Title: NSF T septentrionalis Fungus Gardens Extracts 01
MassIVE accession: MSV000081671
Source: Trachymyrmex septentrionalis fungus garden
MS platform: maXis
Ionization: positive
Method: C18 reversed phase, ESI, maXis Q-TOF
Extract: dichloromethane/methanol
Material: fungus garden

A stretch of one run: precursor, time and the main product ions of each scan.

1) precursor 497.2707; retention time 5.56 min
mz,intensity
242.0889,4
269.1396,3
288.9302,4
301.9937,4
311.1534,3
313.1110,3
326.9098,4
342.6898,3
433.9876,4
497.2695,100

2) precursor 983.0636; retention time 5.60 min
mz,intensity
300.1097,10
491.0277,7
572.2222,8
637.3660,8
710.6500,10
799.1271,9
890.2858,7
922.0099,100
922.1172,12
923.0077,25

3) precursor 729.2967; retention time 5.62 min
mz,intensity
281.0920,9
367.1382,20
385.1436,26
453.1734,23
471.1889,16
539.2072,14
557.2088,10
589.5301,9
625.2452,21
729.2927,100

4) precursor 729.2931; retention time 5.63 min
mz,intensity
281.1006,11
367.1396,8
453.1714,11
471.1879,17
472.1866,7
539.2127,8
625.2507,19
626.2352,7
643.2698,9
729.2957,100

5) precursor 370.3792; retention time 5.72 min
mz,intensity
202.1067,15
215.1815,18
225.1454,16
282.2781,94
296.2928,100
297.2982,17
301.1645,18
353.3489,57
354.3518,40
370.3755,54

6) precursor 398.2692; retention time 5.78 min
mz,intensity
191.1421,23
220.0094,14
233.1944,22
264.0993,13
268.2611,54
269.2742,13
297.1821,31
353.2503,100
354.2478,56
379.3220,17

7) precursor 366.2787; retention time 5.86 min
mz,intensity
174.1062,3
189.1261,93
189.1595,6
189.1847,4
190.1382,6
191.1340,3
267.1753,100
268.1823,14
282.2819,4
311.0303,3

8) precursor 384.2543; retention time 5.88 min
mz,intensity
203.1478,13
217.1124,10
217.9677,11
219.1759,100
220.1817,29
273.9908,14
282.2779,16
296.2956,16
365.2866,10
381.3415,13

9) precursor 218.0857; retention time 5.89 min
mz,intensity
179.1120,100

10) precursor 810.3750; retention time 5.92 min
mz,intensity
241.1068,90
259.1206,100
345.1582,68
367.1365,38
385.1406,43
471.1743,40
539.2042,39
625.2538,51
643.2569,58
729.2874,40

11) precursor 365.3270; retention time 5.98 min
mz,intensity
218.0880,6
263.0916,9
267.1710,12
305.2962,18
306.2794,100
307.2872,11
323.3220,6
348.3048,22
350.3099,7
365.3304,50

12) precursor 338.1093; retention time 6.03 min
mz,intensity
193.1963,12
220.1326,9
245.2302,11
281.2985,8
282.2776,100
304.9278,9
310.1402,10
319.0804,8
324.2986,23
324.3180,20

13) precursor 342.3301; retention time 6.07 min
mz,intensity
211.2033,7
228.2303,3
281.2949,14
282.2784,100
283.2848,14
299.3059,4
324.2997,24
325.3098,3
342.3306,7

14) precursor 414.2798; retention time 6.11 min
mz,intensity
169.1030,8
194.1149,7
237.1304,100
238.1291,17
267.0728,9
282.2758,27
315.1751,62
328.1480,8
344.1985,8
412.3904,37

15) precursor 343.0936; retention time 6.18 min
mz,intensity
177.0886,6
200.0386,10
233.0189,7
234.0048,6
243.0637,11
261.0148,100
262.0167,23
263.0060,14
282.2761,6
282.2964,6

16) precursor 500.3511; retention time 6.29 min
mz,intensity
249.1257,50
251.1396,43
267.1374,77
281.1888,61
307.2058,23
308.2057,19
323.1995,36
345.1832,57
401.2486,100
402.2486,31

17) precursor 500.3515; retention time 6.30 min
mz,intensity
203.1429,28
249.1293,41
251.1430,37
252.1437,29
267.1369,81
281.1929,43
323.1989,46
345.1830,100
346.1902,31
401.2497,59

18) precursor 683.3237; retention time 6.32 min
mz,intensity
238.0815,2
264.1893,2
347.2374,2
351.2976,3
352.2973,2
369.3114,7
376.1436,2
479.0864,2
510.1443,2
683.3252,100

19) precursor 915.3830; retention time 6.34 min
mz,intensity
467.1899,2
553.2250,6
557.2194,2
639.2629,3
644.2534,2
725.3044,3
726.2999,2
811.3345,3
829.3425,4
915.3817,100

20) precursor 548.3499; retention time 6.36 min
mz,intensity
211.1098,25
251.1380,30
281.1500,27
293.1506,18
294.1590,15
329.1892,27
371.1991,100
493.2437,16
545.3635,49
546.3681,32

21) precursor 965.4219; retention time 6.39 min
mz,intensity
191.0904,9
241.1078,100
242.1095,9
259.1175,35
260.1251,9
327.1425,54
345.1546,40
363.1652,9
413.1885,14
431.1888,18

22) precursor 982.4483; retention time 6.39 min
mz,intensity
241.1075,100
242.1115,12
259.1181,46
327.1457,34
345.1547,56
557.2206,13
625.2426,14
883.3464,14
901.3727,12
922.0056,20

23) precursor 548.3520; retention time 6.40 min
mz,intensity
251.1411,42
252.1464,24
281.1542,27
293.1502,17
329.1892,46
355.2014,20
371.2001,100
372.2036,19
449.2452,50
545.3681,51

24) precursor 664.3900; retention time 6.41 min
mz,intensity
195.0585,12
261.0884,12
321.1103,12
324.0425,11
351.3016,12
383.3349,11
452.2255,17
453.2613,13
551.3046,56
664.3940,100

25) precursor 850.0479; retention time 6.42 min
mz,intensity
349.1903,6
355.3424,11
357.3531,6
459.2518,6
512.1462,7
518.5677,6
534.3456,8
675.9877,9
808.0045,100
809.0026,20

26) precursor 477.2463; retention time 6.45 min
mz,intensity
212.0882,6
298.1017,7
339.3297,5
381.2027,6
397.1838,38
398.1831,14
406.1139,5
433.2286,16
442.3054,7
477.2464,100

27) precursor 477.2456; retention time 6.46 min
mz,intensity
212.1012,3
237.1263,3
269.1366,3
300.0841,3
301.1291,3
358.2953,3
361.3020,4
397.1842,29
398.1874,7
477.2449,100

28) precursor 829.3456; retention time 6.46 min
mz,intensity
329.1119,11
471.1780,11
557.2175,18
640.2808,12
712.8983,10
725.3015,10
729.2907,16
825.9546,19
826.9818,11
829.3471,100

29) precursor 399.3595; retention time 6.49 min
mz,intensity
181.1011,8
200.1383,5
296.2930,100
297.2981,21
338.3151,11
340.3265,5
361.1723,6
379.2323,5
379.3136,7
380.3173,6

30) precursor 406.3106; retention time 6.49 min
mz,intensity
184.8299,8
217.0193,8
229.1607,25
239.1390,8
245.1559,8
251.1445,26
295.0346,8
307.2055,100
308.2114,41
362.2003,8
